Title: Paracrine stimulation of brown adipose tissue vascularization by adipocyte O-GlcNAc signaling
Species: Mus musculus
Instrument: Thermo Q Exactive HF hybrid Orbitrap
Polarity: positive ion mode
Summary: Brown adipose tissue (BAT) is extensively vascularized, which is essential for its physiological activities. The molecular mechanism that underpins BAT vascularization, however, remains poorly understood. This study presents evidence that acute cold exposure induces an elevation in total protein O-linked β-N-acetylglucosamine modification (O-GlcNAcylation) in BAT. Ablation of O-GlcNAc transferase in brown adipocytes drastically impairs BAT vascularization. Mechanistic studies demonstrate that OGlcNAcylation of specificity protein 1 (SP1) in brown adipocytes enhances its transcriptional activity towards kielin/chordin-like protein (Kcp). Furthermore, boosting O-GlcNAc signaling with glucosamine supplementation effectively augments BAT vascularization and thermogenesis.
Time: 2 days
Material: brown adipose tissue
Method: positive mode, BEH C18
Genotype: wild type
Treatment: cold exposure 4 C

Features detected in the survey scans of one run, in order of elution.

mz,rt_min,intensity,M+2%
351.250,9.64,3.4e5,-
253.141,9.64,3.4e5,-
349.274,9.65,3.9e6,-
262.272,9.65,1.3e6,-
257.261,9.65,1.1e6,-
294.219,9.65,1.1e6,-
185.115,9.65,1.1e6,-
356.188,9.65,1.0e6,-
376.319,9.65,5.4e5,-
129.052,9.65,4.8e5,-
354.337,9.65,4.7e5,-
535.521,9.65,4.5e5,-
321.151,9.65,4.1e5,-
168.981,9.65,3.4e5,-
157.084,9.65,3.3e5,-
141.959,9.66,4.9e6,-
132.958,9.66,2.8e6,-
340.216,9.66,1.8e6,-
460.280,9.66,1.6e6,-
161.012,9.66,1.4e6,-
238.626,9.66,1.2e6,-
301.321,9.66,1.1e6,-
164.985,9.66,7.5e5,-
150.969,9.66,5.8e5,-
176.985,9.66,5.7e5,-
88.969,9.66,4.8e5,-
177.007,9.66,3.9e5,-
120.980,9.66,3.3e5,-
548.372,9.67,1.7e6,-
74.060,9.68,1.3e6,-
325.273,9.68,3.8e5,-
207.159,9.69,4.5e6,-
510.356,9.69,3.2e6,-
309.227,9.69,3.0e6,-
348.287,9.69,2.9e6,-
308.154,9.69,2.8e6,-
325.205,9.69,2.6e6,-
326.305,9.69,2.6e6,-
299.196,9.69,2.1e6,-
301.141,9.69,1.7e6,-
494.566,9.69,1.4e6,-
532.338,9.69,1.3e6,-
347.256,9.69,1.2e6,-
140.068,9.69,1.2e6,-
339.184,9.69,1.2e6,-
240.157,9.69,9.0e5,-
88.076,9.69,8.0e5,-
427.303,9.69,7.6e5,-
468.309,9.69,7.5e5,-
340.169,9.69,6.8e5,-
239.237,9.69,6.0e5,-
506.325,9.69,5.0e5,-
348.129,9.69,4.0e5,-
341.177,9.70,3.0e6,-
547.404,9.70,2.7e6,-
352.178,9.70,2.5e6,-
537.536,9.70,2.5e6,-
350.178,9.70,2.2e6,-
311.189,9.70,2.0e6,-
100.112,9.70,1.8e6,-
309.242,9.70,1.5e6,-
237.221,9.70,1.3e6,-
327.162,9.70,1.3e6,-
574.451,9.70,1.2e6,-
354.174,9.70,9.3e5,-
277.214,9.70,9.2e5,-
340.180,9.70,8.2e5,-
506.361,9.70,7.4e5,-
559.518,9.70,6.8e5,-
369.298,9.70,6.6e5,-
408.369,9.70,5.4e5,-
277.201,9.70,5.3e5,-
195.123,9.70,4.7e5,-
496.422,9.70,4.7e5,-
239.149,9.70,3.9e5,-
812.672,9.70,3.3e5,-
482.361,9.71,3.7e6,-
305.259,9.71,2.4e6,-
590.423,9.71,9.0e5,-
252.217,9.71,5.0e5,-
280.162,9.71,4.7e5,-
540.448,9.71,4.3e5,-
413.324,9.71,4.0e5,-
151.097,9.71,3.9e5,-
364.342,9.71,3.8e5,-
288.287,9.71,4.7e6,-
76.064,9.71,4.1e6,-
76.065,9.71,3.0e6,-
76.315,9.71,7.9e5,-
107.086,9.71,5.6e5,-
76.315,9.71,5.5e5,-
142.123,9.71,5.1e5,-
93.070,9.71,5.0e5,-
283.587,9.71,4.9e5,-
111.081,9.71,4.1e5,-
73.240,9.71,4.0e5,-
228.121,9.71,4.0e5,-
97.065,9.71,3.7e5,-
100.076,9.71,3.6e5,-
371.364,9.71,3.5e5,-
